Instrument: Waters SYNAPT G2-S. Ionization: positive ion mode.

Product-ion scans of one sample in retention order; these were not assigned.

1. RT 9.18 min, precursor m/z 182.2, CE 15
50-100%:
56.7 165.1 182.2
20-50%:
95.1 100.1 110.1 123.1 139.3
5-20%:
157.1

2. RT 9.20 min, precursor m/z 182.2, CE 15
50-100%:
182.2
20-50%:
81.1 100.1
5-20%:
55.0 109.0 110.1 130.1 131.8 163.3 182.1

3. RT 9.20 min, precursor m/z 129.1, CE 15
50-100%:
84.1 112.3 114.7
20-50%:
122.2

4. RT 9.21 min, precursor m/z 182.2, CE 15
50-100%:
182.2
20-50%:
152.1
5-20%:
50.8 68.9 128.1 139.1 155.6

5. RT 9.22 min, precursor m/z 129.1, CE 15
50-100%:
84.1 84.1 112.1
20-50%:
91.4 112.1

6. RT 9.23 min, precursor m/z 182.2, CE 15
50-100%:
111.1 168.0 182.2 182.2
20-50%:
93.1 100.1 118.1 120.0 122.1 145.8 159.0 165.1
5-20%:
83.1 182.2

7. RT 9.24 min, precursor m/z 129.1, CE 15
50-100%:
112.1 115.4

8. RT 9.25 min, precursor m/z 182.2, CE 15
50-100%:
139.1 156.1 182.2 182.2
20-50%:
56.0 66.0 72.1 86.5 95.1 98.1 100.1 153.1 182.1
5-20%:
146.1 155.1

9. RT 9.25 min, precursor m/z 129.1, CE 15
50-100%:
84.1 112.1 112.1
20-50%:
129.1

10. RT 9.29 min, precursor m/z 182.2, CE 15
50-100%:
100.1 155.1 167.1 182.2
20-50%:
137.1 141.1 157.2 163.0 166.4 182.2

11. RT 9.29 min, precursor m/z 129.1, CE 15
50-100%:
84.1 112.1 129.1 129.1
20-50%:
67.5 94.0 112.0

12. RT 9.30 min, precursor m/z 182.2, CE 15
50-100%:
182.2
20-50%:
104.1 110.2 119.1 150.2
5-20%:
83.1 100.1 100.1 106.1 114.4 120.1 120.8

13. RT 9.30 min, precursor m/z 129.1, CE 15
50-100%:
86.2 112.1
20-50%:
84.1
5-20%:
112.1

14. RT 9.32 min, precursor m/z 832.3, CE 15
50-100%:
355.1
20-50%:
147.1 221.1 267.0 281.0 282.0 356.1 832.3
5-20%:
73.0 149.0 223.1 327.0 341.0 341.0 357.1 401.2 429.1 787.3

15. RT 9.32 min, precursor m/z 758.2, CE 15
50-100%:
281.0
20-50%:
221.1 341.0 355.1
5-20%:
73.0 147.1 282.0 283.0 295.1 327.0 342.0 343.0 415.0 429.1 429.1 430.1 503.1 758.2

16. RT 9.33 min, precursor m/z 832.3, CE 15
50-100%:
281.0 355.1
20-50%:
207.0 221.1 267.0 341.0 356.1 357.1 832.3
5-20%:
73.0 147.1 149.0 222.1 267.0 401.0 415.0 429.1 503.1

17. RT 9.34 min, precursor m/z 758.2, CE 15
50-100%:
281.0
20-50%:
147.1 221.1 282.0 341.0 341.0 355.1 758.2
5-20%:
189.5 207.0 267.0 327.0 342.0 415.0 429.1 430.1 503.1 504.1

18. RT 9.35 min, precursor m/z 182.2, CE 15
50-100%:
100.1 117.0 157.0 165.1 182.2
20-50%:
74.3 74.3 83.1 92.1 92.2 137.1 141.0 148.1 166.9 171.1

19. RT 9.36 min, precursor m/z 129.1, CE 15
50-100%:
112.1

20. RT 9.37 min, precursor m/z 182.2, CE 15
50-100%:
107.1 182.2
20-50%:
83.1 121.1 136.1 156.1
5-20%:
104.6 111.2 122.1 164.0 166.4

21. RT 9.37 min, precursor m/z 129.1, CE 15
50-100%:
84.1 112.0 112.1
20-50%:
57.7 72.6 87.1

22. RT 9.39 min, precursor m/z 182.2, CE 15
50-100%:
79.1 93.0 121.1 129.0 137.1 153.1 168.0 182.2
20-50%:
60.0 60.4 72.6 99.0 106.1 124.1 153.1

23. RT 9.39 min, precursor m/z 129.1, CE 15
50-100%:
112.1
20-50%:
85.1 110.0

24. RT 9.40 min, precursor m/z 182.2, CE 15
50-100%:
109.1 124.1 127.1 165.1 167.8 168.1 169.0
20-50%:
137.1 162.2

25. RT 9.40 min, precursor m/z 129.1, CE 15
50-100%:
112.1
20-50%:
84.1 88.9 113.1

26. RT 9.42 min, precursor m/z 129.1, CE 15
50-100%:
60.0 75.0 84.1 112.1

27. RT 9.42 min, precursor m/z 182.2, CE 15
50-100%:
150.0 182.2 182.2
20-50%:
93.0 95.1 100.1 111.0 137.1 166.3 167.1
5-20%:
67.1

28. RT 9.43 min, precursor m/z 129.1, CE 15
50-100%:
112.1

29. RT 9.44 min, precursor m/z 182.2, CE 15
50-100%:
71.1 83.1 121.1 124.1 142.1 146.1 149.1 168.0
20-50%:
141.1 182.2

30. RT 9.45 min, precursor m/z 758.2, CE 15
50-100%:
281.0 341.0
20-50%:
147.1 207.0 221.1 282.1 355.1 758.2
5-20%:
225.0 267.0 282.0 283.0 327.0 342.0 415.0 429.1 431.1 503.1

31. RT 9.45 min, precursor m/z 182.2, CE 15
50-100%:
61.0 167.0
20-50%:
84.1 96.1 100.1 106.1 110.1 117.0 143.1 166.6

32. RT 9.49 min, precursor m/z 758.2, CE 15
50-100%:
281.0 341.0
20-50%:
207.0 758.2
5-20%:
73.0 147.1 221.1 267.0 282.0 283.0 325.0 342.0 343.0 355.1 415.0 429.1 503.1 504.1

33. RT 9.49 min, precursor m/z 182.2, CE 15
50-100%:
182.2
20-50%:
106.1 148.1 166.1 182.2
5-20%:
122.1 132.1 155.1 168.0

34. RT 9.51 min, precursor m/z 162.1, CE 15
50-100%:
102.1 103.3 118.1 118.1
20-50%:
85.0 85.2 118.1 120.0

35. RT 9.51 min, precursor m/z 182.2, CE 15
50-100%:
51.8 95.1 100.1 142.1
20-50%:
106.1 182.2

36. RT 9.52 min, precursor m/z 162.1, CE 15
50-100%:
162.1
20-50%:
102.1 103.0
5-20%:
85.0 86.0 105.1 105.9 162.3
0-5%:
104.0 110.1 120.0 139.5 148.1

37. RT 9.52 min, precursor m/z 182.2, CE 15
50-100%:
182.2
20-50%:
55.0 91.0 98.1 101.1 115.0
5-20%:
79.0 117.0

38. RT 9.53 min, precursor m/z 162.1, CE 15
50-100%:
162.1
20-50%:
102.1 103.0
5-20%:
61.1 67.2 85.0 103.2 157.2
0-5%:
59.1 60.1 85.1 90.0 93.1 94.7 117.9 121.0 148.3 148.4

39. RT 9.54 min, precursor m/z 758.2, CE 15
50-100%:
281.0 341.0
20-50%:
147.1 207.0 221.1 282.0 355.1 415.0 503.1 758.2
5-20%:
267.0 325.0 342.0 343.0 343.0 416.0 429.1 430.1

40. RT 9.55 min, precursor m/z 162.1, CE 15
50-100%:
162.1
20-50%:
103.0
5-20%:
60.1 85.0 102.1 102.1
0-5%:
60.1 86.0 91.6 98.1 102.2 102.4 103.2 104.0 106.7 118.1 118.1 120.1

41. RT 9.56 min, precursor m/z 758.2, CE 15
50-100%:
281.0 341.0
20-50%:
147.1 282.0 355.1 415.0 758.2
5-20%:
267.0 282.1 283.0 327.0 328.0 342.0 343.0 429.1 503.1 505.1 594.3

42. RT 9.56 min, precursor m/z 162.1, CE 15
50-100%:
162.1
20-50%:
102.1 103.0
5-20%:
85.0
0-5%:
57.0 58.0 60.1 77.0 80.1 85.1 102.1 102.2 104.0 107.3 123.0 162.2 162.3

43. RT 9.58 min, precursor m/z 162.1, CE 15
50-100%:
162.1
20-50%:
85.0 102.1 103.0
0-5%:
60.1 85.2 96.3 103.1 103.1 103.1 104.0 118.1 121.0 133.1 136.5 162.5

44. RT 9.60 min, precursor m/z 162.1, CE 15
50-100%:
162.1
20-50%:
85.0 102.1 103.0
0-5%:
52.0 61.6 62.5 79.2 86.0 103.1 114.9 162.3

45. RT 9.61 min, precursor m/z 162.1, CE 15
50-100%:
162.1
20-50%:
85.0 102.1 103.0
0-5%:
60.1 83.0 103.1 104.0 115.1

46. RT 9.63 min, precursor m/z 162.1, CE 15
50-100%:
162.1
20-50%:
85.0 102.1 103.0
0-5%:
60.1 83.3 103.1 105.3 107.6 162.4

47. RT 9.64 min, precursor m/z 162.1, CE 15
50-100%:
162.1
20-50%:
85.0 102.1 103.0
5-20%:
103.1
0-5%:
57.0 57.3 60.1 85.2 104.0 125.9 144.1

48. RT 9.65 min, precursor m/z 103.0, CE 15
50-100%:
57.5

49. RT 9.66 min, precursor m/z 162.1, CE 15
50-100%:
162.1
20-50%:
85.0 102.1 103.0
5-20%:
59.1
0-5%:
58.1 60.1 72.7 76.2 78.3 82.2 103.1 104.0 131.2 135.7 141.4 159.0 160.4

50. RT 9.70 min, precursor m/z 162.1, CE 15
50-100%:
162.1
20-50%:
102.1 103.0
5-20%:
60.1 82.1 85.0 118.1
0-5%:
102.2 103.1 121.0 121.0 127.0 162.2

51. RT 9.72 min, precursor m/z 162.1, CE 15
50-100%:
102.1 162.1
20-50%:
85.0 103.0
5-20%:
85.0 103.2 109.0 120.1 122.1 127.4 148.5
0-5%:
65.5 75.7 85.7 140.2

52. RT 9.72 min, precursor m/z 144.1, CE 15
50-100%:
84.1 144.1 144.1
20-50%:
85.1 112.1

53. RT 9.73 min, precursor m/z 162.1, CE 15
50-100%:
162.1
20-50%:
102.1 103.0
5-20%:
68.7 69.0 72.0 74.1 75.7 85.0 86.0 102.1 103.1 104.6 118.1 137.5
0-5%:
120.1 122.4 123.1

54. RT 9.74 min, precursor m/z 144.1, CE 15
50-100%:
112.1 144.1
20-50%:
50.6 73.7 82.2 118.1 130.1
5-20%:
113.3

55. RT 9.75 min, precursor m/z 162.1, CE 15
50-100%:
162.1
20-50%:
60.1 66.0 102.1 103.0 111.8
5-20%:
57.0 88.7 95.1 99.4 105.0 110.6 120.1 125.1 129.1 130.8 158.7 162.3

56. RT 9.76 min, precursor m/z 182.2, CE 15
50-100%:
182.2
20-50%:
137.1
5-20%:
81.1 83.1 106.1 120.0 142.3 157.0 157.1 166.1 176.8

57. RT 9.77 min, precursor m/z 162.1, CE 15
50-100%:
162.1
20-50%:
85.0 102.1
5-20%:
59.1 72.9 93.2 95.1 102.4 103.0 109.6 123.1 145.0

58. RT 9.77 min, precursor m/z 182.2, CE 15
50-100%:
182.2
20-50%:
107.0 131.1 182.2
5-20%:
79.1 106.1 122.1 124.0 126.1 163.1 165.1

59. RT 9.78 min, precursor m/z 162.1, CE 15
50-100%:
102.1 162.1
20-50%:
85.0 111.6 118.1 138.6 140.3
5-20%:
62.1 81.0 85.2 100.2 103.0 116.2 131.9 146.1

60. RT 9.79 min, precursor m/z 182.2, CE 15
50-100%:
100.1 153.7 165.1 182.2
20-50%:
53.9 65.0 84.1 96.1 126.1 132.1 138.1 148.1 150.0 150.1 164.1 164.4 168.0
